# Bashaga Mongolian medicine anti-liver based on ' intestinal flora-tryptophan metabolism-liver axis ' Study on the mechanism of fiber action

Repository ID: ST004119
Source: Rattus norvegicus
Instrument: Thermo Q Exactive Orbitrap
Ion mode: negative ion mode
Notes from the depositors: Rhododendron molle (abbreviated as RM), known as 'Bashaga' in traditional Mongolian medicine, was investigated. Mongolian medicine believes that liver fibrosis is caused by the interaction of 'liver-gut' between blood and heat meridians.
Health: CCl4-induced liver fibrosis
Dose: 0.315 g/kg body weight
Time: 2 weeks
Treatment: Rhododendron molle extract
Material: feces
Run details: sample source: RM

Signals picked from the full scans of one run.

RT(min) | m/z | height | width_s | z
3.13 | 202.0173 | 5.6e4 | 21 | -
3.13 | 173.9252 | 5.3e4 | 25 | -
3.16 | 263.0595 | 3.9e5 | 19 | -
3.16 | 267.0908 | 3.7e5 | 13 | -
3.16 | 297.0658 | 3.6e5 | 11 | -
3.16 | 228.0331 | 3.1e5 | 13 | -
3.16 | 124.0392 | 2.9e5 | 13 | -
3.16 | 303.1559 | 2.5e5 | 8 | -
3.16 | 413.1023 | 2.3e5 | 11 | -
3.16 | 229.0713 | 2.1e5 | 19 | -
3.16 | 254.0667 | 2.1e5 | 11 | -
3.16 | 234.0402 | 1.8e5 | 8 | -
3.16 | 247.1183 | 1.7e5 | 24 | -
3.16 | 209.0120 | 1.7e5 | 13 | -
3.16 | 319.0490 | 1.3e5 | 21 | -
3.16 | 519.1439 | 1.1e5 | 11 | -
3.16 | 397.2229 | 1.0e5 | 30 | -
3.16 | 381.1670 | 1.0e5 | 6 | -
3.16 | 311.1249 | 9.6e4 | 15 | -
3.16 | 284.1140 | 8.8e4 | 17 | -
3.16 | 365.1364 | 8.8e4 | 8 | -
3.16 | 395.1711 | 8.7e4 | 8 | -
3.16 | 499.1278 | 8.2e4 | 11 | -
3.16 | 166.0499 | 7.6e4 | 31 | -
3.16 | 225.0763 | 7.4e4 | 19 | -
3.16 | 274.0392 | 6.6e4 | 31 | -
3.16 | 290.0707 | 6.4e4 | 17 | -
3.16 | 246.0438 | 5.1e4 | 15 | -
3.20 | 273.0438 | 4.8e5 | 9 | -
3.20 | 276.0988 | 4.4e5 | 9 | -
3.20 | 323.1611 | 3.0e5 | 9 | -
3.20 | 263.0673 | 2.4e5 | 11 | -
3.20 | 198.0764 | 2.2e5 | 23 | -
3.20 | 232.1088 | 1.9e5 | 6 | -
3.20 | 245.1027 | 1.8e5 | 36 | -
3.20 | 291.1813 | 1.7e5 | 21 | -
3.20 | 243.0330 | 1.7e5 | 9 | -
3.20 | 282.0441 | 1.6e5 | 9 | -
3.20 | 230.0307 | 1.4e5 | 13 | -
3.20 | 238.0716 | 1.2e5 | 13 | -
3.20 | 326.2083 | 1.2e5 | 11 | -
3.20 | 443.2284 | 9.9e4 | 26 | -
3.20 | 169.0496 | 9.4e4 | 26 | -
3.20 | 283.0934 | 9.3e4 | 29 | -
3.20 | 337.0412 | 9.1e4 | 15 | -
3.20 | 210.0402 | 8.9e4 | 9 | -
3.20 | 374.1246 | 8.7e4 | 9 | -
3.20 | 350.0883 | 7.7e4 | 11 | -
3.20 | 327.1106 | 6.5e4 | 19 | -
3.20 | 212.0922 | 6.5e4 | 21 | -
3.20 | 123.0439 | 6.2e4 | 9 | -
3.20 | 287.0596 | 5.9e4 | 17 | -
3.20 | 317.0698 | 5.5e4 | 26 | -
3.23 | 295.0967 | 4.1e5 | 13 | -
3.23 | 321.1011 | 3.9e5 | 21 | 1
3.23 | 305.0700 | 2.9e5 | 23 | -
3.23 | 341.0621 | 2.4e5 | 9 | -
3.23 | 161.9126 | 1.4e5 | 36 | -
3.23 | 391.1060 | 1.3e5 | 21 | -
3.23 | 347.0802 | 1.2e5 | 34 | -
3.23 | 311.1686 | 7.6e4 | 15 | -
3.23 | 223.0229 | 7.5e4 | 15 | -
3.23 | 243.8991 | 6.9e4 | 21 | -
3.23 | 301.0751 | 6.4e4 | 19 | -
3.27 | 301.1291 | 5.7e5 | 19 | -
3.27 | 243.1711 | 3.8e5 | 11 | -
3.27 | 461.1848 | 2.9e5 | 13 | -
3.27 | 277.0753 | 2.4e5 | 13 | -
3.27 | 269.0238 | 2.4e5 | 9 | -
3.27 | 485.1119 | 2.4e5 | 17 | -
3.27 | 147.0110 | 2.3e5 | 9 | -
3.27 | 425.1029 | 2.3e5 | 11 | -
3.27 | 472.2761 | 2.1e5 | 11 | -
3.27 | 349.0960 | 2.1e5 | 26 | -
3.27 | 299.1135 | 2.0e5 | 21 | -
3.27 | 153.8675 | 1.9e5 | 40 | -
3.27 | 303.1093 | 1.8e5 | 9 | -
3.27 | 135.8936 | 1.7e5 | 30 | -
3.27 | 435.1296 | 1.7e5 | 15 | -
3.27 | 227.1032 | 1.6e5 | 15 | -
3.27 | 261.1239 | 1.4e5 | 11 | -
3.27 | 181.0497 | 1.4e5 | 9 | -
3.27 | 222.0766 | 1.1e5 | 23 | -
3.27 | 389.0905 | 1.1e5 | 28 | -
3.27 | 332.0777 | 1.1e5 | 13 | -
3.27 | 335.0805 | 1.1e5 | 34 | -
3.27 | 385.1067 | 1.0e5 | 13 | -
3.27 | 190.0500 | 1.0e5 | 11 | -
3.27 | 333.1553 | 9.1e4 | 17 | -
3.27 | 237.0800 | 8.4e4 | 23 | -
3.27 | 132.8990 | 8.3e4 | 17 | -
3.27 | 441.0861 | 8.2e4 | 9 | -
3.27 | 263.1400 | 7.1e4 | 13 | -
3.27 | 283.1300 | 7.0e4 | 11 | -
3.27 | 335.2076 | 5.4e4 | 11 | -
3.27 | 362.1448 | 5.0e4 | 19 | -
3.30 | 257.0676 | 2.6e5 | 13 | -
3.30 | 409.2808 | 1.7e5 | 13 | -
3.30 | 259.0721 | 1.2e5 | 11 | -
3.30 | 359.0441 | 1.2e5 | 17 | -
3.30 | 289.1292 | 1.1e5 | 24 | -
3.30 | 242.1030 | 7.4e4 | 30 | -
3.30 | 255.0619 | 4.9e4 | 23 | -
3.34 | 261.1342 | 5.1e5 | 19 | -
3.34 | 176.0344 | 2.9e5 | 13 | -
3.34 | 363.1592 | 2.9e5 | 9 | -
3.34 | 281.1067 | 2.8e5 | 9 | -
3.34 | 527.0865 | 2.2e5 | 9 | -
3.34 | 227.0563 | 2.2e5 | 15 | -
3.34 | 279.0909 | 2.1e5 | 28 | -
3.34 | 297.0979 | 1.9e5 | 9 | -
3.34 | 483.0962 | 1.6e5 | 11 | -
3.34 | 246.1425 | 1.5e5 | 21 | -
3.34 | 300.1927 | 1.5e5 | 15 | -
3.34 | 188.0344 | 1.5e5 | 11 | -
3.34 | 513.1065 | 1.5e5 | 13 | -
3.34 | 325.0534 | 1.4e5 | 6 | -
3.34 | 351.0545 | 1.4e5 | 9 | -
3.34 | 339.1113 | 1.1e5 | 15 | -
3.34 | 296.1134 | 1.0e5 | 17 | -
3.34 | 153.0910 | 9.5e4 | 9 | -
3.34 | 183.0654 | 8.4e4 | 21 | -
3.34 | 315.0174 | 7.3e4 | 13 | -
3.34 | 303.0547 | 6.7e4 | 25 | -
3.34 | 158.0813 | 6.6e4 | 28 | -
3.38 | 359.0805 | 4.9e5 | 13 | 1
3.38 | 539.1701 | 4.2e5 | 9 | -
3.38 | 234.0803 | 3.8e5 | 7 | -
3.38 | 189.1124 | 3.5e5 | 15 | -
3.38 | 329.1604 | 3.4e5 | 40 | -
3.38 | 271.0822 | 2.4e5 | 9 | -
3.38 | 248.0559 | 2.1e5 | 9 | -
3.38 | 401.2399 | 2.1e5 | 9 | -
3.38 | 457.1175 | 1.7e5 | 11 | -
3.38 | 351.1478 | 1.6e5 | 9 | -
3.38 | 545.3330 | 1.4e5 | 23 | -
3.38 | 467.0651 | 1.4e5 | 9 | -
3.38 | 117.0544 | 1.3e5 | 11 | -
3.38 | 243.0871 | 1.2e5 | 28 | -
3.38 | 387.1229 | 1.2e5 | 13 | -
3.38 | 216.8531 | 1.2e5 | 38 | -
3.38 | 314.2084 | 1.1e5 | 19 | -
3.38 | 299.0704 | 1.1e5 | 15 | -
3.38 | 372.2135 | 9.7e4 | 13 | -
3.38 | 199.0605 | 9.5e4 | 19 | -
3.38 | 459.1692 | 9.5e4 | 30 | -
3.38 | 256.0700 | 9.3e4 | 13 | -
3.38 | 407.1350 | 9.0e4 | 11 | -
3.38 | 312.6120 | 8.9e4 | 17 | -
3.38 | 345.1556 | 8.8e4 | 21 | -
3.38 | 345.0648 | 8.6e4 | 17 | -
3.38 | 285.0980 | 8.1e4 | 30 | -
3.38 | 287.1039 | 7.4e4 | 9 | -
3.41 | 427.2333 | 4.8e5 | 30 | -
3.41 | 379.1763 | 4.5e5 | 6 | -
3.41 | 435.2053 | 4.5e5 | 15 | 1
3.41 | 136.8905 | 4.4e5 | 32 | -
3.41 | 314.1067 | 3.3e5 | 9 | 1
3.41 | 235.0642 | 3.2e5 | 21 | -
3.41 | 197.1175 | 2.8e5 | 6 | -
3.41 | 323.1168 | 1.9e5 | 30 | -
3.41 | 262.0716 | 1.8e5 | 17 | -
3.41 | 365.1269 | 1.7e5 | 17 | -
3.41 | 199.0969 | 1.5e5 | 21 | -
3.41 | 277.1557 | 1.4e5 | 9 | -
3.41 | 515.1222 | 1.4e5 | 9 | -
3.41 | 393.1563 | 1.3e5 | 11 | -
3.41 | 493.2935 | 1.2e5 | 19 | -
3.41 | 162.0186 | 1.1e5 | 90 | -
3.41 | 305.1153 | 8.6e4 | 15 | -
3.41 | 196.0608 | 8.6e4 | 42 | -
3.41 | 261.0879 | 8.4e4 | 11 | -
3.41 | 451.2546 | 8.0e4 | 13 | -
3.41 | 146.9649 | 6.4e4 | 32 | -
3.41 | 152.0342 | 6.3e4 | 13 | -
3.41 | 318.2001 | 5.9e4 | 9 | -
3.41 | 443.1741 | 5.2e4 | 15 | -
3.41 | 487.1297 | 4.8e4 | 23 | -
3.45 | 497.3341 | 5.2e5 | 8 | -
3.45 | 237.0762 | 5.2e5 | 9 | -
3.45 | 159.0652 | 4.9e5 | 6 | -
3.45 | 361.1407 | 3.3e5 | 11 | -
3.45 | 215.1282 | 3.1e5 | 17 | -
3.45 | 635.2716 | 3.1e5 | 13 | -
3.45 | 287.0958 | 2.8e5 | 28 | -
3.45 | 303.6064 | 2.3e5 | 15 | -
3.45 | 233.1390 | 1.8e5 | 9 | -
3.45 | 295.6090 | 1.3e5 | 9 | -
3.45 | 294.0985 | 9.9e4 | 19 | -
3.45 | 305.1967 | 9.4e4 | 11 | -
3.45 | 194.9051 | 7.4e4 | 26 | -
3.45 | 311.0342 | 6.3e4 | 15 | -
3.45 | 344.0888 | 4.4e4 | 17 | -
3.48 | 276.0180 | 4.7e5 | 8 | -
3.48 | 241.0713 | 4.7e5 | 8 | -
3.48 | 239.0592 | 9.0e4 | 13 | -
3.52 | 343.0486 | 4.9e5 | 15 | -
3.52 | 133.0646 | 4.5e5 | 8 | -
3.52 | 295.1218 | 4.4e5 | 11 | -
3.52 | 323.0803 | 4.0e5 | 13 | -
